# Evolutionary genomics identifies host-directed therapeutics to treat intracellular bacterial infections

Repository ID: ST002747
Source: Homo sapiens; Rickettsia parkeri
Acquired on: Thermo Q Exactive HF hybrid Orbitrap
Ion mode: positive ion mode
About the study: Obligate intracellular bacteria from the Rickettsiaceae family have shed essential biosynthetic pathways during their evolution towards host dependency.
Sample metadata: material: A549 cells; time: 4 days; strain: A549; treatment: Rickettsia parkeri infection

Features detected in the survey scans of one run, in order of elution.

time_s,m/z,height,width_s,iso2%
26,275.146,1.1e6,3,-
26,365.157,1.1e6,2,-
26,327.201,7.9e5,6,-
26,296.158,7.7e5,4,-
26,239.149,5.8e6,6,-
26,261.112,3.6e6,3,-
26,511.355,2.1e6,2,-
26,302.196,1.6e6,5,-
26,348.066,9.5e5,3,-
27,225.121,1.7e6,2,-
27,239.137,1.5e6,3,-
27,265.186,1.3e6,2,-
27,259.105,1.3e6,3,-
27,316.212,4.3e6,3,-
27,324.189,1.7e6,3,-
27,283.115,7.6e5,3,-
28,338.205,3.8e6,3,-
28,345.131,2.6e6,3,-
28,352.220,2.2e6,2,-
28,281.183,2.0e6,2,-
28,354.179,1.5e6,3,-
28,267.168,1.4e6,3,-
28,357.131,1.4e6,3,-
28,415.303,1.1e6,3,-
28,287.089,1.1e6,3,-
28,295.115,8.9e5,3,-
28,315.168,8.6e5,3,-
28,299.089,8.4e5,3,-
28,372.189,8.2e5,3,-
28,289.162,8.1e5,3,-
28,245.136,7.9e5,3,-
28,337.125,7.8e5,3,-
28,329.157,5.7e6,3,6
28,341.157,2.1e6,3,-
28,345.151,1.8e6,3,-
28,271.115,1.7e6,3,-
28,327.141,1.5e6,3,-
28,245.186,1.3e6,3,-
28,285.131,1.3e6,3,-
28,313.162,1.2e6,3,-
28,339.141,1.1e6,3,-
28,311.146,1.1e6,3,-
28,361.126,9.8e5,3,-
28,383.168,9.2e5,4,-
28,269.136,8.8e5,3,-
28,267.120,8.3e5,3,-
28,411.199,7.9e5,3,-
28,267.180,7.9e5,3,-
28,343.173,7.7e5,4,-
29,300.199,5.7e6,3,-
29,273.167,3.2e6,3,-
29,567.364,1.5e6,3,-
29,259.202,1.3e6,3,-
29,455.225,1.2e6,6,-
29,323.146,1.1e6,4,-
29,415.194,1.0e6,4,-
29,381.188,9.9e5,7,-
29,387.199,8.7e5,5,-
29,336.201,8.0e5,4,-
29,526.361,6.7e6,4,-
29,351.243,2.6e6,4,-
29,434.780,1.9e6,3,-
29,403.194,1.9e6,3,-
29,397.183,1.4e6,6,-
29,240.180,1.1e6,5,-
29,399.199,9.9e5,6,-
29,456.793,8.8e5,3,-
29,284.207,8.5e5,5,-
29,413.178,8.2e5,5,-
29,292.144,7.9e5,3,-
29,504.349,7.6e5,3,-
29,352.233,2.5e6,3,-
29,364.233,1.4e6,6,-
29,256.850,1.3e6,3,-
30,251.185,2.1e6,3,-
30,768.537,2.1e6,3,-
30,318.191,1.9e6,4,-
30,380.228,9.3e5,7,-
30,332.206,9.1e5,5,-
30,426.270,9.0e5,3,-
30,360.201,7.9e5,5,-
30,378.212,7.8e5,7,-
31,334.222,2.5e6,3,-
31,346.222,2.3e6,5,-
31,348.238,1.9e6,3,-
31,320.207,9.1e5,3,-
31,326.253,8.8e5,2,-
31,410.275,8.5e5,3,-
31,309.227,5.4e6,2,-
31,244.191,3.5e6,2,-
31,362.217,3.0e6,4,-
31,420.259,2.9e6,4,-
31,392.264,2.1e6,9,-
31,247.111,2.0e6,2,-
31,376.233,1.9e6,5,-
31,392.228,1.7e6,6,-
31,360.238,1.6e6,4,-
31,388.233,1.5e6,3,-
31,406.244,1.5e6,6,-
31,436.254,1.5e6,4,-
31,418.244,1.4e6,5,-
31,434.275,1.3e6,5,-
31,331.209,1.2e6,2,-
31,462.270,1.2e6,6,-
31,406.280,1.1e6,7,-
31,374.217,1.1e6,5,-
31,374.254,1.1e6,5,-
31,432.259,1.0e6,6,-
31,404.228,1.0e6,4,-
31,434.239,9.0e5,5,-
31,422.275,8.9e5,5,-
31,529.313,8.6e5,2,-
31,494.296,8.6e5,4,-
31,390.213,8.5e5,5,-
31,358.222,8.3e5,4,-
31,344.243,7.9e5,3,-
32,441.788,1.1e7,2,-
32,226.180,1.0e7,2,-
32,576.369,6.0e6,2,-
32,882.568,3.1e6,2,20
32,404.264,2.7e6,5,-
32,390.249,2.1e6,5,-
32,402.249,1.7e6,3,-
32,478.301,1.7e6,4,-
32,464.286,1.6e6,5,-
32,334.186,1.6e6,3,-
32,427.281,1.5e6,3,-
32,266.173,1.4e6,2,-
32,448.291,1.4e6,10,-
32,424.254,1.4e6,4,-
32,446.275,1.3e6,7,-
32,418.280,1.3e6,4,-
32,476.286,1.3e6,6,-
32,384.582,1.2e6,3,-
32,450.270,1.1e6,6,-
32,482.296,1.0e6,4,-
32,441.210,9.9e5,9,-
32,459.220,9.5e5,7,-
32,416.264,9.4e5,5,-
32,448.254,8.7e5,4,-
32,401.178,8.4e5,7,-
32,306.155,7.9e5,2,-
32,432.296,8.7e5,11,-
32,446.311,1.1e6,4,-
32,425.215,8.0e5,11,-
33,350.217,3.5e6,3,-
33,384.296,2.0e6,2,-
33,462.306,1.2e6,6,-
33,388.269,1.1e6,8,-
33,393.285,1.1e6,2,-
33,367.269,9.9e5,2,-
33,332.243,9.9e5,4,-
33,460.290,9.5e5,8,-
33,466.301,1.5e6,7,-
34,408.259,3.7e6,6,-
34,385.183,2.2e6,9,-
34,443.225,1.2e6,10,-
34,316.248,1.1e6,3,-
34,431.095,1.0e6,3,-
34,450.306,1.0e6,6,-
34,237.073,7.7e5,2,-
34,300.290,2.6e6,2,-
34,641.438,1.3e6,2,-
35,228.196,5.6e6,4,-
35,250.178,2.8e6,3,-
35,438.322,2.4e6,2,-
35,273.254,8.4e5,3,-
35,442.338,1.0e6,3,-
36,546.339,8.8e5,2,-
37,279.093,3.1e6,3,-
37,369.188,1.2e6,11,-
37,378.248,1.0e6,3,-
37,429.191,8.2e5,7,-
37,713.422,9.1e6,2,11
37,357.215,2.8e6,2,-
37,754.485,1.6e6,2,-
37,377.746,1.2e6,3,-
38,348.202,7.8e6,3,3
38,304.175,2.0e6,3,-
38,332.207,1.1e6,3,-
39,583.377,1.1e6,3,-
40,447.201,1.2e6,3,-
40,343.295,7.8e5,2,-
40,297.133,1.9e6,3,-
40,469.183,8.2e5,3,-
41,476.265,1.7e6,3,-
41,448.233,1.4e6,3,-
41,322.259,2.7e6,3,-
41,299.183,1.9e6,3,-
41,277.201,1.4e6,3,-
41,294.227,1.3e6,3,-
43,516.333,8.8e5,3,-
43,460.269,5.8e6,3,-
43,415.212,2.8e6,3,4
43,432.238,1.8e6,3,6
43,366.285,1.7e6,3,8
43,274.274,1.2e6,3,-
44,288.290,2.3e6,4,-
44,358.295,8.4e5,4,-
45,453.188,2.5e6,3,5
45,448.233,2.5e6,3,-
45,431.206,2.2e6,3,-
45,721.499,8.3e5,3,-
45,361.253,8.1e5,2,-
46,442.400,1.0e7,3,4
46,363.262,4.8e6,3,3
46,399.333,1.7e6,3,-
46,323.269,1.4e6,3,-
46,385.317,1.1e6,3,-
46,414.369,8.2e5,3,-
47,356.363,9.7e5,4,10
47,337.105,9.7e5,3,-
49,288.196,1.1e6,3,-
50,230.248,2.6e6,3,-
52,360.311,1.0e6,4,-
53,254.248,1.3e6,3,-
53,272.258,8.5e5,3,-
53,370.295,8.0e5,3,-
54,468.309,5.0e6,2,4
55,355.289,1.0e6,11,-
57,293.135,3.6e6,3,10
58,380.240,1.0e6,3,8
58,468.309,4.7e6,3,4
59,334.295,1.3e6,3,3
59,298.274,4.5e6,3,2
59,280.264,3.7e6,3,2
60,567.365,1.8e6,2,10
60,516.306,1.3e6,6,-
60,570.319,9.9e5,3,6
60,316.321,1.1e6,4,-
62,496.304,5.6e6,3,5
62,528.272,2.3e6,3,6
63,304.300,2.3e6,3,3
64,372.311,3.0e6,3,3
64,369.348,8.8e5,3,-
65,452.277,1.1e6,8,-
65,268.263,1.1e6,3,-
65,568.340,9.4e5,3,8
65,286.274,8.8e5,3,-
66,422.374,1.2e6,3,4
66,526.293,2.2e6,3,6
66,546.319,1.6e6,3,6
67,524.299,9.7e5,4,-
68,544.340,3.0e6,3,6
68,504.272,2.2e6,3,5
69,384.395,1.1e6,5,4
69,502.293,8.8e6,3,4
69,520.340,3.6e6,4,-
69,524.275,1.5e6,3,-
69,546.257,8.4e5,3,-
70,358.201,4.9e6,3,3
70,313.143,2.7e6,3,2
70,300.290,2.6e6,3,2
70,414.264,9.0e5,3,-
70,335.125,1.8e6,3,3
70,351.099,9.2e5,3,8
71,480.272,2.3e6,3,5
72,398.327,1.9e6,7,-
72,482.324,8.7e5,3,5
73,318.300,7.1e6,3,2
73,596.335,2.0e6,3,8
73,508.340,1.0e6,3,5
75,258.279,2.1e6,3,-
75,538.458,1.0e6,3,7
75,381.298,7.8e5,3,-
75,576.270,1.2e6,3,-
76,554.288,7.5e6,3,7
76,486.356,3.9e6,3,5
76,520.340,3.5e6,5,-
76,500.371,3.3e6,3,7
76,444.309,2.7e6,3,4
76,286.274,1.4e6,3,-
76,421.233,8.8e5,3,-
76,406.280,8.4e5,3,-
76,383.204,7.6e5,3,-
76,572.335,1.1e7,3,7
78,284.295,1.0e7,3,-
78,340.230,2.7e6,3,5
78,298.347,8.5e5,3,-
78,291.253,7.6e5,3,-
79,548.335,5.2e6,4,6
79,552.270,4.2e6,3,-
79,389.268,1.3e6,3,-
79,321.166,2.7e6,3,9
79,574.252,1.8e6,3,7
79,408.271,9.2e5,3,-
80,252.268,1.3e6,3,-
81,322.271,2.4e6,3,-
81,466.350,1.0e6,4,-
81,546.356,1.5e6,4,-
82,285.298,2.0e6,7,-
82,266.284,1.3e6,3,-
82,518.322,3.5e6,3,-
82,506.288,2.0e6,3,6
84,372.347,9.5e5,4,-
84,394.329,7.9e5,4,-
85,270.185,2.2e6,3,-
85,408.324,9.8e5,3,4
85,528.309,8.1e5,3,6
88,501.326,3.7e6,3,-
88,603.403,1.6e6,2,-
89,546.353,5.3e6,5,-
89,531.261,1.4e6,6,-
90,510.282,4.1e6,5,-
90,518.321,5.6e6,3,-
90,608.371,5.4e6,4,-
90,632.455,1.3e6,5,-
90,672.348,1.2e6,4,-
90,529.399,3.3e6,3,-
90,1004.614,1.6e6,3,-
90,995.569,1.5e6,3,-
90,982.630,1.0e6,3,-
90,592.376,9.6e5,4,-
90,1063.703,9.2e5,3,-
90,533.053,7.9e5,4,-
91,547.353,5.2e6,4,-
91,263.047,3.9e6,4,-
91,1018.644,3.7e6,4,26
91,375.172,1.9e6,4,-
91,633.476,1.3e6,4,-
91,284.295,1.1e6,4,-
91,555.334,9.1e5,3,-
91,661.507,1.0e7,5,11
91,546.371,5.9e6,4,-
91,689.538,3.9e6,4,-
91,431.235,2.0e6,4,-
91,319.109,1.8e6,3,-
91,525.253,1.7e6,4,-
91,301.796,1.5e6,3,-
91,619.460,1.1e6,5,-
91,1008.645,8.5e5,2,-
92,544.337,5.4e6,3,-
92,647.492,2.2e6,4,-
92,301.789,1.6e6,3,-
92,1030.627,1.0e6,3,-
92,454.293,7.0e6,3,-
93,476.275,9.6e5,3,-
93,434.339,3.7e6,6,-
93,598.351,9.2e5,3,-
94,332.331,2.6e6,4,-
94,603.404,1.8e6,4,15
94,480.309,5.7e6,3,5
94,532.306,1.6e6,9,-
95,502.291,1.3e6,4,-
96,448.291,1.1e6,3,-
96,425.215,8.3e5,3,-
97,556.304,2.5e6,3,6
97,624.389,1.0e6,4,9
98,300.290,1.4e6,3,-
98,400.342,8.7e6,3,4
99,551.381,6.0e6,3,5
99,528.393,4.8e6,3,-
99,544.338,2.4e6,5,-
100,574.350,5.6e6,3,7
100,527.342,4.3e6,3,-
101,487.352,4.6e6,3,6
101,601.335,2.2e6,3,9
101,583.324,1.8e6,3,-
101,623.317,1.1e6,3,-
102,520.355,1.2e6,4,-
102,576.418,1.2e6,4,8
102,502.291,9.2e5,6,-
102,480.310,5.7e6,4,-
102,548.370,1.9e6,3,-
102,562.402,1.6e6,4,29
102,492.324,1.5e6,4,-
102,475.297,8.8e5,4,9
103,526.314,2.6e6,4,5
103,502.327,1.4e6,3,-
104,510.356,8.4e5,5,-
104,532.304,9.1e6,3,6
104,284.331,1.6e6,3,-
104,554.285,1.2e6,3,-
105,572.332,2.8e6,3,-
106,504.342,6.3e6,3,5
106,460.280,3.9e6,4,3
106,600.366,1.1e6,3,-
107,426.358,3.1e6,4,5
108,268.300,3.2e6,3,-
108,538.351,8.7e5,3,-
108,367.284,7.8e5,4,-
109,508.304,8.8e6,3,6
109,552.268,8.2e5,4,-
109,530.286,1.4e6,4,-
110,440.314,3.0e6,3,5
110,558.319,1.1e6,3,-
111,284.295,2.5e6,3,-
111,608.392,1.9e6,5,6
111,548.371,9.9e5,8,-
112,510.356,1.0e6,3,4
112,506.361,4.1e6,5,-
112,326.378,1.5e6,3,3
115,429.261,2.3e6,3,5
115,452.337,2.3e6,3,4
115,407.279,9.2e5,3,3
116,314.305,2.9e6,3,2
116,251.047,8.4e5,3,-
116,530.359,8.3e5,3,-
116,408.230,7.9e5,3,-
117,464.314,4.5e6,5,3
